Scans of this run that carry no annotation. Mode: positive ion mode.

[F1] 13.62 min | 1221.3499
Ion m/z, Height %
149.0447, 25.61
268.9786, 18.69
281.0516, 24.94
285.0101, 48.97
299.0620, 52.64
341.0179, 21.28
355.0695, 100.00
356.0703, 43.46
357.0675, 34.59
359.0281, 57.13
360.0284, 22.96
371.1005, 24.94
429.0886, 33.11
430.0892, 19.36

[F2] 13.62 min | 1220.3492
Ion m/z, Height %
149.0448, 20.57
221.0848, 8.20
223.0639, 7.46
225.0432, 13.35
268.9781, 14.22
281.0516, 19.45
285.0100, 43.87
299.0620, 40.33
341.0178, 19.42
355.0694, 100.00
359.0280, 56.59
371.1004, 24.54
429.0886, 33.11
445.1196, 8.16

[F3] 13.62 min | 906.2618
Ion m/z, Height %
149.0448, 81.64
221.0846, 83.40
225.0431, 59.13
239.0951, 66.50
299.0620, 73.73
355.0695, 100.00
356.0701, 96.34
357.0676, 81.74
359.0280, 78.17
360.0284, 67.19
361.0261, 66.65
429.0883, 58.06
430.0891, 79.15
431.0868, 80.18

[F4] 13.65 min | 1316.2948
Ion m/z, Height %
117.0145, 6.03
140.0962, 6.54
652.9160, 9.20
741.1302, 11.10
1316.2894, 100.00

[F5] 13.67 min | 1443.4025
Ion m/z, Height %
149.0443, 26.20
225.0426, 18.63
268.9781, 17.96
281.0513, 23.19
285.0100, 51.90
299.0620, 55.27
341.0181, 19.57
355.0698, 100.00
356.0704, 32.74
357.0678, 21.04
359.0285, 57.28
360.0283, 19.85
371.1011, 20.98
429.0894, 31.13

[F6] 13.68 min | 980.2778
Ion m/z, Height %
149.0448, 49.61
221.0846, 58.06
225.0431, 35.25
239.0950, 45.83
281.0517, 51.46
285.0100, 22.42
299.0622, 100.00
341.0183, 25.95
344.9762, 20.17
355.0698, 78.76
359.0283, 72.36
415.0369, 26.15
429.0889, 61.57
503.1077, 22.34

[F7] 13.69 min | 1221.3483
Ion m/z, Height %
149.0444, 26.54
281.0512, 23.51
285.0097, 50.24
299.0618, 48.54
341.0177, 19.91
355.0694, 100.00
356.0700, 42.72
357.0676, 31.52
359.0279, 50.83
360.0285, 24.22
361.0253, 19.34
371.1004, 21.30
429.0886, 30.49
430.0894, 18.95

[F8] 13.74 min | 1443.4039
Ion m/z, Height %
149.0446, 33.11
281.0511, 27.10
285.0097, 53.08
286.0100, 25.85
299.0618, 60.01
300.0626, 23.17
355.0693, 100.00
356.0695, 61.23
357.0672, 59.72
359.0277, 59.52
360.0284, 34.35
361.0253, 29.13
429.0878, 30.22
430.0888, 21.62

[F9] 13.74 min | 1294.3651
Ion m/z, Height %
149.0448, 20.03
223.0636, 8.41
225.0431, 13.70
268.9782, 14.40
281.0513, 22.47
285.0096, 42.29
299.0620, 44.04
341.0173, 20.28
355.0691, 100.00
359.0277, 58.40
371.1001, 22.09
415.0366, 8.36
429.0878, 34.50
445.1196, 8.73

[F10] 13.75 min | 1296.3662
Ion m/z, Height %
149.0444, 23.05
225.0428, 16.71
281.0513, 24.95
285.0097, 45.14
299.0620, 47.61
341.0176, 22.14
355.0691, 100.00
356.0697, 37.70
357.0676, 26.59
359.0277, 56.74
360.0280, 20.73
371.1004, 20.63
429.0880, 30.37
430.0890, 14.93

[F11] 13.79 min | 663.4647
Ion m/z, Height %
89.0599, 1.49
327.0813, 2.07
383.1437, 8.73
439.2073, 20.97
439.2679, 1.25
495.2702, 40.45
495.3470, 1.64
551.3337, 19.90
607.3970, 11.33
663.4705, 100.00

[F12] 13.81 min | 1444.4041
Ion m/z, Height %
149.0458, 26.93
225.0447, 20.07
268.9802, 18.52
281.0540, 26.22
285.0123, 53.27
299.0645, 48.88
341.0204, 19.69
355.0724, 100.00
356.0730, 37.60
357.0710, 20.13
359.0312, 57.47
360.0318, 20.72
371.1040, 21.15
429.0927, 30.10

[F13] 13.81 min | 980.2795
Ion m/z, Height %
149.0445, 47.46
221.0842, 51.42
225.0428, 35.16
239.0947, 38.65
281.0510, 48.27
285.0098, 20.80
299.0617, 100.00
341.0177, 26.05
344.9757, 17.90
355.0691, 69.43
359.0276, 65.87
415.0361, 24.40
429.0879, 51.42
503.1065, 23.11

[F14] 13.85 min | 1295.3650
Ion m/z, Height %
149.0446, 37.06
281.0525, 25.05
285.0104, 50.63
287.0082, 30.15
299.0621, 58.11
301.0611, 29.91
355.0702, 100.00
356.0705, 64.55
357.0684, 77.10
359.0285, 55.03
360.0298, 32.62
361.0263, 36.06
429.0898, 30.66
431.0878, 26.25

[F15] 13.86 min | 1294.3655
Ion m/z, Height %
149.0443, 20.50
221.0845, 11.00
225.0427, 12.90
239.0945, 8.34
268.9783, 12.89
281.0513, 18.85
285.0097, 46.29
299.0619, 43.73
341.0175, 20.28
355.0692, 100.00
359.0278, 56.10
371.1004, 23.05
429.0882, 30.91
445.1197, 7.43

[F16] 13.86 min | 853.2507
Ion m/z, Height %
223.0650, 35.90
285.0130, 51.08
286.0121, 34.48
299.0645, 38.72
300.0653, 32.20
301.0622, 28.81
355.0725, 83.80
356.0727, 100.00
357.0705, 99.37
358.0702, 53.38
359.0307, 40.05
360.0333, 35.83
361.0300, 36.76
372.1014, 30.69

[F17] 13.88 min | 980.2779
Ion m/z, Height %
149.0450, 68.85
221.0853, 56.01
225.0432, 48.22
239.0954, 49.46
281.0522, 40.62
299.0630, 100.00
300.0639, 65.09
301.0604, 48.27
355.0701, 57.08
356.0718, 39.26
357.0688, 43.90
359.0290, 58.25
360.0302, 40.60
361.0279, 36.30

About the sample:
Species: Amycolatopsis japonicum
Acquired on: Orbitrap ID-X
Preparation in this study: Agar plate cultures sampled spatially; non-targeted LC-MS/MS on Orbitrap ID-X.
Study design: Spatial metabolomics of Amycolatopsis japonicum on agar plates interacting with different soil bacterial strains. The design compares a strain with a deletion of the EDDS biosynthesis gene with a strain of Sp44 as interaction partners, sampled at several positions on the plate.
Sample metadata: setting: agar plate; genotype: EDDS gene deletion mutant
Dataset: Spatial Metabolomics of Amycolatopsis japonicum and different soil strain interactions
